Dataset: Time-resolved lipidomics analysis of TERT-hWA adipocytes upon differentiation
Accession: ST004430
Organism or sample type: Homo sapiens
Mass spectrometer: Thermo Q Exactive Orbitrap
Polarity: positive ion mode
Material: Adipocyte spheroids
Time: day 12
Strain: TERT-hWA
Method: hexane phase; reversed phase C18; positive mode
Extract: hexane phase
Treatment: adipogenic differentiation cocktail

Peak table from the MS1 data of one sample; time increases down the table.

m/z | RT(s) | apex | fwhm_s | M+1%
906.8218 | 961 | 5.6e4 | 48 | -
269.1364 | 961 | 5.6e4 | 129 | -
422.2903 | 961 | 4.9e4 | 16 | -
332.2798 | 964 | 9.6e4 | 712 | -
883.6788 | 967 | 2.6e5 | 67 | 58
857.6631 | 967 | 2.4e5 | 21 | 59
838.6939 | 967 | 1.6e5 | 16 | -
886.7508 | 967 | 1.2e5 | 16 | -
843.6488 | 967 | 1.0e5 | 13 | -
876.7700 | 967 | 7.3e4 | 62 | -
817.6351 | 967 | 5.9e4 | 11 | -
792.7014 | 969 | 1.7e5 | 32 | -
780.7078 | 969 | 1.3e5 | 21 | 70
437.3628 | 969 | 9.9e4 | 13 | -
812.6763 | 969 | 9.1e4 | 16 | -
767.6887 | 969 | 8.6e4 | 21 | -
1105.8628 | 969 | 8.4e4 | 19 | -
363.9301 | 969 | 7.8e4 | 527 | -
326.2541 | 969 | 5.8e4 | 680 | -
310.9131 | 969 | 5.6e4 | 35 | -
567.5740 | 969 | 4.8e4 | 24 | -
794.7234 | 972 | 2.3e5 | 21 | 49
669.5440 | 972 | 1.2e5 | 16 | -
329.2302 | 972 | 5.1e4 | 75 | -
253.2163 | 972 | 4.8e4 | 65 | -
377.3266 | 972 | 4.5e4 | 30 | -
529.4623 | 975 | 3.2e5 | 16 | 39
664.5883 | 975 | 1.3e5 | 16 | -
810.6111 | 975 | 9.2e4 | 30 | -
352.2483 | 975 | 6.0e4 | 102 | -
262.1653 | 975 | 5.6e4 | 639 | -
478.1788 | 975 | 4.8e4 | 78 | -
914.7809 | 977 | 7.4e4 | 137 | -
817.7145 | 977 | 7.2e4 | 16 | -
719.8546 | 977 | 5.7e4 | 134 | -
462.1474 | 977 | 5.6e4 | 81 | -
356.3890 | 977 | 5.3e4 | 24 | -
666.6880 | 977 | 4.7e4 | 13 | -
820.7396 | 980 | 1.5e5 | 13 | -
878.7810 | 980 | 1.3e5 | 51 | 51
883.7355 | 980 | 8.6e4 | 30 | 56
304.3002 | 980 | 4.5e4 | 30 | -
647.5592 | 983 | 1.6e5 | 16 | -
642.6042 | 983 | 1.1e5 | 13 | -
684.8038 | 983 | 7.1e4 | 664 | -
305.2529 | 983 | 6.1e4 | 32 | -
322.2227 | 983 | 4.9e4 | 19 | -
814.6930 | 986 | 3.7e5 | 51 | 61
819.6486 | 986 | 2.4e5 | 48 | 60
809.6073 | 986 | 1.6e5 | 32 | -
852.7659 | 986 | 9.5e4 | 40 | -
835.6230 | 986 | 8.2e4 | 40 | -
857.7208 | 986 | 7.5e4 | 19 | -
864.7089 | 988 | 3.4e5 | 14 | 56
869.6644 | 988 | 2.4e5 | 14 | 54
885.6391 | 988 | 1.2e5 | 11 | -
450.3583 | 988 | 5.5e4 | 91 | -
301.1619 | 988 | 5.1e4 | 35 | -
299.2584 | 988 | 4.4e4 | 27 | -
705.5443 | 991 | 3.8e5 | 16 | 47
843.6485 | 991 | 8.7e4 | 11 | -
714.6480 | 991 | 6.5e4 | 27 | -
468.8158 | 991 | 5.7e4 | 35 | -
776.6773 | 994 | 2.0e5 | 30 | -
781.6328 | 994 | 1.2e5 | 30 | 59
408.2307 | 994 | 6.0e4 | 35 | -
272.2587 | 994 | 4.9e4 | 40 | -
394.3023 | 994 | 4.9e4 | 19 | -
313.2354 | 994 | 4.8e4 | 24 | -
269.1750 | 994 | 4.7e4 | 24 | -
383.3313 | 996 | 8.6e4 | 19 | -
442.3035 | 996 | 4.3e4 | 21 | -
855.7062 | 999 | 7.3e4 | 27 | -
299.1469 | 999 | 5.3e4 | 73 | -
752.6776 | 1002 | 3.7e5 | 16 | 48
777.6801 | 1002 | 1.0e5 | 38 | -
920.3127 | 1004 | 1.9e5 | 13 | -
921.3137 | 1004 | 1.9e5 | 13 | 80
672.6277 | 1004 | 1.7e5 | 13 | -
650.6458 | 1004 | 1.6e5 | 13 | -
412.8537 | 1004 | 1.5e5 | 742 | -
817.7141 | 1004 | 9.8e4 | 11 | -
923.7692 | 1004 | 9.4e4 | 78 | -
469.3297 | 1004 | 8.2e4 | 373 | -
261.1101 | 1004 | 8.0e4 | 435 | -
919.7380 | 1004 | 7.0e4 | 56 | -
251.1638 | 1004 | 5.1e4 | 156 | -
335.1749 | 1004 | 4.9e4 | 27 | -
334.3318 | 1004 | 4.8e4 | 19 | -
737.5745 | 1007 | 2.4e5 | 13 | 45
732.6172 | 1007 | 2.1e5 | 16 | 44
573.8508 | 1007 | 9.1e4 | 236 | -
554.4633 | 1007 | 7.4e4 | 40 | -
771.5917 | 1007 | 6.5e4 | 27 | -
536.8035 | 1007 | 5.8e4 | 43 | -
634.8769 | 1010 | 2.6e5 | 527 | -
698.6303 | 1010 | 2.2e5 | 24 | 43
299.1104 | 1010 | 1.9e5 | 440 | -
302.1447 | 1010 | 1.9e5 | 244 | -
913.7260 | 1010 | 1.7e5 | 32 | 61
886.6977 | 1010 | 1.6e5 | 38 | -
703.5858 | 1010 | 1.4e5 | 19 | 48
558.8577 | 1010 | 1.1e5 | 664 | -
548.8290 | 1010 | 9.4e4 | 734 | -
348.9905 | 1010 | 8.0e4 | 174 | -
567.3220 | 1010 | 7.2e4 | 368 | -
284.9936 | 1010 | 5.7e4 | 105 | -
293.1735 | 1010 | 4.5e4 | 21 | -
755.6172 | 1012 | 2.5e5 | 38 | 58
861.6387 | 1012 | 1.7e5 | 13 | 59
336.1289 | 1012 | 1.1e5 | 381 | -
350.9874 | 1012 | 6.6e4 | 166 | -
495.8344 | 1012 | 5.3e4 | 54 | -
887.7101 | 1015 | 3.2e5 | 19 | 60
836.6571 | 1015 | 2.7e5 | 13 | 56
256.8507 | 1015 | 7.8e4 | 239 | -
301.9006 | 1015 | 7.4e4 | 744 | -
750.6620 | 1018 | 3.9e5 | 54 | 53
940.6824 | 1018 | 2.6e5 | 13 | 78
983.7327 | 1018 | 1.5e5 | 13 | -
699.5973 | 1018 | 1.1e5 | 13 | -
849.7533 | 1018 | 1.0e5 | 11 | -
1010.7606 | 1020 | 2.6e5 | 16 | 77
996.7458 | 1020 | 1.7e5 | 11 | 73
651.8675 | 1020 | 6.7e4 | 443 | -
802.6934 | 1020 | 6.4e4 | 32 | -
752.7909 | 1020 | 5.5e4 | 48 | -
270.9780 | 1020 | 5.4e4 | 118 | -
999.6097 | 1023 | 1.2e5 | 13 | -
344.1047 | 1023 | 8.1e4 | 459 | -
497.4250 | 1023 | 6.3e4 | 116 | -
860.7322 | 1023 | 6.3e4 | 16 | -
304.2999 | 1023 | 5.0e4 | 30 | -
863.6347 | 1026 | 4.0e5 | 16 | 53
845.7193 | 1026 | 4.0e5 | 19 | 47
860.7711 | 1026 | 3.4e5 | 13 | 62
846.7553 | 1026 | 3.0e5 | 19 | 61
832.7404 | 1026 | 2.4e5 | 16 | 70
519.4412 | 1026 | 2.3e5 | 16 | 37
916.7968 | 1026 | 1.8e5 | 59 | 74
906.7762 | 1026 | 1.3e5 | 11 | -
853.6103 | 1026 | 1.2e5 | 11 | 79
547.4728 | 1026 | 1.1e5 | 11 | -
735.6303 | 1026 | 1.1e5 | 13 | -
257.1361 | 1026 | 1.0e5 | 371 | -
305.2526 | 1026 | 7.0e4 | 59 | -
252.1809 | 1026 | 6.2e4 | 446 | -
366.2643 | 1026 | 5.5e4 | 46 | -
837.6178 | 1028 | 1.8e5 | 11 | -
921.7516 | 1028 | 1.2e5 | 48 | 75
924.6500 | 1028 | 9.6e4 | 19 | -
252.9974 | 1028 | 6.3e4 | 175 | -
918.8119 | 1031 | 2.2e5 | 67 | 66
764.6192 | 1031 | 1.5e5 | 19 | -
493.4252 | 1031 | 8.0e4 | 11 | -
283.2265 | 1031 | 5.3e4 | 48 | -
848.7692 | 1034 | 3.3e5 | 30 | 64
834.7538 | 1034 | 2.0e5 | 27 | 60
911.7088 | 1034 | 1.0e5 | 110 | -
521.4576 | 1034 | 9.6e4 | 14 | -
827.5897 | 1034 | 7.4e4 | 22 | -
974.8125 | 1034 | 5.4e4 | 30 | -
288.1807 | 1034 | 5.3e4 | 51 | -
822.7530 | 1037 | 1.6e5 | 16 | -
808.7380 | 1037 | 9.0e4 | 11 | -
1159.9097 | 1037 | 8.1e4 | 22 | -
905.6098 | 1037 | 6.7e4 | 16 | -
462.1471 | 1037 | 5.8e4 | 65 | -
313.2353 | 1037 | 5.4e4 | 54 | -
422.2901 | 1037 | 5.0e4 | 24 | -
301.1620 | 1037 | 5.0e4 | 51 | -
862.6437 | 1039 | 1.0e5 | 16 | -
441.7884 | 1039 | 8.2e4 | 381 | -
274.1712 | 1039 | 8.0e4 | 408 | -
331.2231 | 1039 | 6.5e4 | 432 | -
285.2426 | 1039 | 5.4e4 | 33 | -
262.1652 | 1039 | 5.1e4 | 78 | -
314.1962 | 1042 | 9.5e4 | 368 | -
386.1518 | 1042 | 9.4e4 | 694 | -
781.7109 | 1042 | 7.1e4 | 11 | -
450.3584 | 1042 | 6.3e4 | 40 | -
332.2063 | 1042 | 5.8e4 | 185 | -
982.7295 | 1045 | 2.3e5 | 16 | -
828.8105 | 1045 | 9.3e4 | 489 | -
265.1799 | 1045 | 5.1e4 | 14 | -
885.6702 | 1048 | 4.0e5 | 11 | 65
864.6566 | 1048 | 2.1e5 | 43 | -
908.7496 | 1048 | 1.7e5 | 11 | 73
901.6470 | 1048 | 9.1e4 | 11 | -
253.2163 | 1048 | 6.3e4 | 49 | -
920.7700 | 1050 | 2.9e5 | 14 | -
733.5756 | 1050 | 1.9e5 | 19 | -
499.9054 | 1050 | 5.8e4 | 51 | -
313.1621 | 1050 | 5.2e4 | 38 | -
899.7669 | 1053 | 3.2e5 | 19 | 57
359.2407 | 1053 | 1.7e5 | 295 | -
995.3325 | 1053 | 1.1e5 | 11 | -
319.2246 | 1053 | 9.9e4 | 236 | -
340.9295 | 1056 | 6.5e4 | 384 | -
409.3724 | 1056 | 5.7e4 | 94 | -
